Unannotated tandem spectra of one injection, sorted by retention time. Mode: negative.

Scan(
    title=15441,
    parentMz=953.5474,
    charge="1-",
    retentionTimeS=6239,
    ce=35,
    peak_mz=[624.4852, 699.7297, 725.4504, 885.6480, 895.4718, 916.4519, 918.7971, 925.7712, 936.5399, 939.1758],
    rel=[14, 21, 16, 20, 18, 40, 16, 14, 100, 20]
)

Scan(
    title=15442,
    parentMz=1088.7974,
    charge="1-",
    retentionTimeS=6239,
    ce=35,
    peak_mz=[518.5657, 713.8196, 714.6943, 758.3990, 759.5517, 760.7768, 1043.7000, 1044.8416, 1055.2271, 1072.8641],
    rel=[5, 6, 4, 5, 30, 15, 42, 100, 5, 9]
)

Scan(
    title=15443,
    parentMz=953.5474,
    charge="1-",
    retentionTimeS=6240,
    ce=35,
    peak_mz=[684.2783, 699.7171, 700.8434, 740.3976, 785.3981, 895.9115, 909.9884, 936.9371, 937.7226, 938.5429],
    rel=[26, 37, 56, 23, 34, 28, 29, 59, 100, 86]
)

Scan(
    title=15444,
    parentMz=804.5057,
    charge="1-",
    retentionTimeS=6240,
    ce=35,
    peak_mz=[475.3597, 758.8453, 759.6140, 760.6146, 777.4130, 778.1561, 787.8222, 788.8347],
    rel=[2, 9, 88, 100, 3, 3, 3, 3]
)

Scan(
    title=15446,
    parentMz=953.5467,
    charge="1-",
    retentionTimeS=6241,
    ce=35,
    peak_mz=[609.1196, 680.5170, 727.6594, 732.4604, 737.8790, 820.1354, 907.2944, 909.9433, 935.0098, 935.7578],
    rel=[28, 22, 19, 28, 30, 29, 92, 30, 93, 100]
)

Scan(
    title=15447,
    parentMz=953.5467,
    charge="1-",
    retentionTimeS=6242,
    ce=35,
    peak_mz=[699.7477, 716.4801, 732.9971, 739.1395, 786.3190, 907.3434, 910.8930, 924.2689, 936.4841, 938.2480],
    rel=[23, 4, 5, 5, 5, 100, 7, 4, 8, 8]
)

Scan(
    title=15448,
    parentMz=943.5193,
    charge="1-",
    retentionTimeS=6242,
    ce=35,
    peak_mz=[379.2459, 397.2150, 415.2914, 629.3181, 647.2906, 657.1247, 675.2285, 907.2521, 924.5558, 925.7159],
    rel=[26, 87, 20, 42, 27, 50, 44, 100, 31, 31]
)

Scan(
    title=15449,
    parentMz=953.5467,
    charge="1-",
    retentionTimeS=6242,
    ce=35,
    peak_mz=[464.5668, 667.6081, 713.4650, 769.2697, 887.0281, 911.1848, 919.1902, 936.9191, 937.6149, 938.6937],
    rel=[41, 75, 65, 33, 100, 35, 46, 49, 36, 36]
)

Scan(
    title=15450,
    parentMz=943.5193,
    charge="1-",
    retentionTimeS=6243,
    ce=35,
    peak_mz=[277.2283, 379.2349, 397.2395, 629.2888, 647.2040, 657.2203, 675.2823, 907.3212, 908.2739, 925.6044],
    rel=[32, 62, 100, 59, 35, 75, 56, 85, 41, 27]
)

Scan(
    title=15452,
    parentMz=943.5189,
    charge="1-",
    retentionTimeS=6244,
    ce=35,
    peak_mz=[277.3201, 379.1424, 397.2318, 629.2446, 647.2366, 657.3248, 675.2075, 907.2476, 924.5694, 925.6262],
    rel=[30, 53, 100, 39, 32, 55, 40, 83, 26, 23]
)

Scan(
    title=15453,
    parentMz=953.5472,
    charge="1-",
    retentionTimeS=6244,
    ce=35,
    peak_mz=[355.1416, 477.7706, 700.8506, 829.4162, 852.2418, 910.9747, 922.8118, 936.4551, 937.9263, 938.8997],
    rel=[40, 39, 100, 33, 37, 44, 66, 53, 41, 72]
)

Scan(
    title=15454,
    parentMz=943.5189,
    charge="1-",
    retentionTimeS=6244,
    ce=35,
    peak_mz=[277.2641, 379.1962, 397.1813, 415.1901, 629.1789, 647.2722, 657.1727, 675.2182, 907.2838, 908.3207],
    rel=[31, 50, 93, 23, 45, 45, 61, 43, 100, 26]
)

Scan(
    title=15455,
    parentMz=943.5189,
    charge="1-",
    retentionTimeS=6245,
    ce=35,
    peak_mz=[277.2302, 379.3011, 397.2452, 629.1456, 647.2587, 657.1599, 658.1756, 880.9453, 907.4188, 908.4526],
    rel=[34, 45, 100, 36, 38, 42, 35, 54, 43, 93]
)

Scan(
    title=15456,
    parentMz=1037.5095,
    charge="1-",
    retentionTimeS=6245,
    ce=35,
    peak_mz=[632.6517, 664.1080, 778.3187, 852.7742, 874.4449, 965.8179, 977.2531, 978.2883, 1019.2507, 1020.0427],
    rel=[36, 52, 36, 44, 100, 56, 20, 23, 48, 87]
)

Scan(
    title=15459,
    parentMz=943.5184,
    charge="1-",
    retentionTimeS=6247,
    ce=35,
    peak_mz=[277.2101, 379.2087, 397.2265, 415.2864, 629.2965, 647.2812, 657.1959, 675.1890, 907.2797, 908.3919],
    rel=[42, 61, 100, 19, 54, 36, 62, 40, 89, 26]
)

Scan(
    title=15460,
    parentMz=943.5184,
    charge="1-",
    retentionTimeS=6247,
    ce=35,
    peak_mz=[379.1277, 397.1982, 629.2001, 630.3098, 657.1906, 658.0873, 676.2748, 881.0629, 907.2185, 908.2508],
    rel=[48, 100, 36, 28, 31, 33, 30, 30, 37, 63]
)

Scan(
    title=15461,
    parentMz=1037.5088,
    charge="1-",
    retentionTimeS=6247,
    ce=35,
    peak_mz=[698.7566, 710.8181, 828.4148, 837.7128, 856.8304, 864.6594, 877.2446, 886.3663, 1001.8677, 1004.6965],
    rel=[34, 30, 78, 43, 100, 36, 33, 86, 35, 91]
)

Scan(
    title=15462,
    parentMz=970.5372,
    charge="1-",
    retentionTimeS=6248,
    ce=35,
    peak_mz=[581.2179, 626.3314, 639.4401, 923.5483, 924.6039, 927.5959, 934.0645, 951.6005, 952.6015, 954.2385],
    rel=[5, 5, 9, 46, 100, 5, 7, 13, 40, 6]
)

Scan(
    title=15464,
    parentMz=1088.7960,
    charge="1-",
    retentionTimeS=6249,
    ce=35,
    peak_mz=[712.6613, 713.6976, 740.6783, 757.9186, 758.5436, 759.5917, 1042.6882, 1043.6239, 1044.3667, 1071.2290],
    rel=[15, 5, 3, 10, 55, 16, 100, 84, 5, 5]
)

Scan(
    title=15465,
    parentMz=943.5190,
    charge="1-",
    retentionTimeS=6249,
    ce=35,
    peak_mz=[379.1481, 397.2184, 398.3318, 629.2836, 647.2645, 658.1665, 880.9632, 907.3021, 908.2471, 926.6199],
    rel=[62, 100, 27, 28, 26, 31, 54, 35, 44, 57]
)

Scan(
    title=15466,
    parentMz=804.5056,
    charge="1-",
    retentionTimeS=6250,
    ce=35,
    peak_mz=[759.3837, 760.4947, 777.5267, 778.3839, 787.9142, 788.8290],
    rel=[54, 100, 2, 4, 2, 2]
)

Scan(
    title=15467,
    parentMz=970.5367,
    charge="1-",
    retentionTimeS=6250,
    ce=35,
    peak_mz=[395.4725, 915.7833, 917.2510, 919.7700, 923.7676, 924.7313, 925.7939, 927.4547, 951.5251, 952.6870],
    rel=[16, 17, 12, 26, 72, 100, 19, 16, 72, 66]
)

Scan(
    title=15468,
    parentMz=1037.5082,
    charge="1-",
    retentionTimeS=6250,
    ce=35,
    peak_mz=[567.4164, 579.4760, 639.7063, 679.6974, 706.4696, 890.8445, 922.0452, 939.6882, 1018.2627, 1019.9338],
    rel=[91, 83, 84, 38, 100, 63, 66, 59, 79, 49]
)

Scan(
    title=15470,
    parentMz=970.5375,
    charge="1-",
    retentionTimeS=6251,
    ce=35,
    peak_mz=[640.8131, 649.8210, 717.2534, 763.6301, 836.7028, 923.5514, 924.7488, 938.0196, 951.5344, 952.5059],
    rel=[25, 15, 13, 10, 9, 53, 100, 12, 75, 42]
)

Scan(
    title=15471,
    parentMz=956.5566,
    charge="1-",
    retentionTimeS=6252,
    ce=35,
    peak_mz=[404.9777, 435.3809, 626.7446, 642.7224, 706.7039, 718.7746, 825.3129, 898.1055, 912.3752, 938.4834],
    rel=[8, 12, 100, 14, 8, 11, 20, 16, 17, 67]
)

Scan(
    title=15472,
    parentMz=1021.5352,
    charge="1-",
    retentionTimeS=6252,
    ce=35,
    peak_mz=[421.3980, 579.6395, 721.2106, 790.7042, 867.1619, 889.6293, 977.8916, 1002.9939, 1004.1169],
    rel=[12, 11, 14, 48, 11, 49, 23, 100, 27]
)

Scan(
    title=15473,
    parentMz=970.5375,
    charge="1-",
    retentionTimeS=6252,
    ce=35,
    peak_mz=[305.2289, 521.2559, 591.6014, 769.3621, 874.8518, 925.5080, 927.4667, 929.5958, 952.8694, 953.6961],
    rel=[21, 21, 17, 16, 37, 81, 27, 25, 49, 100]
)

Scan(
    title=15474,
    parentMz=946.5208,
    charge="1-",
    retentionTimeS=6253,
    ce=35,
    peak_mz=[379.1855, 380.2118, 397.1864, 629.0831, 657.1263, 658.2043, 675.3570, 882.0921, 907.2220, 908.2540],
    rel=[45, 16, 100, 23, 42, 16, 25, 23, 18, 22]
)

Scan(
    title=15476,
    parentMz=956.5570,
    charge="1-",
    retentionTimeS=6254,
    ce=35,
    peak_mz=[514.3222, 626.3754, 627.6362, 650.0228, 709.3995, 801.8251, 831.9434, 884.0114, 910.1598, 938.3667],
    rel=[28, 30, 21, 23, 30, 30, 24, 23, 100, 61]
)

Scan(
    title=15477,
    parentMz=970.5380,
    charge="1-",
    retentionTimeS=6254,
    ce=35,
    peak_mz=[461.2379, 672.6308, 729.4058, 829.6050, 866.9097, 924.1880, 925.5144, 926.3396, 952.6971, 953.8034],
    rel=[38, 23, 28, 27, 30, 54, 100, 31, 52, 72]
)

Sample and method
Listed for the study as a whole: Petroselinum crispum, blank sample
Instrument: LTQ-FT (Thermo Fisher Scientific)
This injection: treatment: cultivation shelf grown, 34S labeled; cultivar: Paramount; tissue: shoot; organism: Petroselinum crispum
Dataset: LC-MS analysis of parsley
Accession: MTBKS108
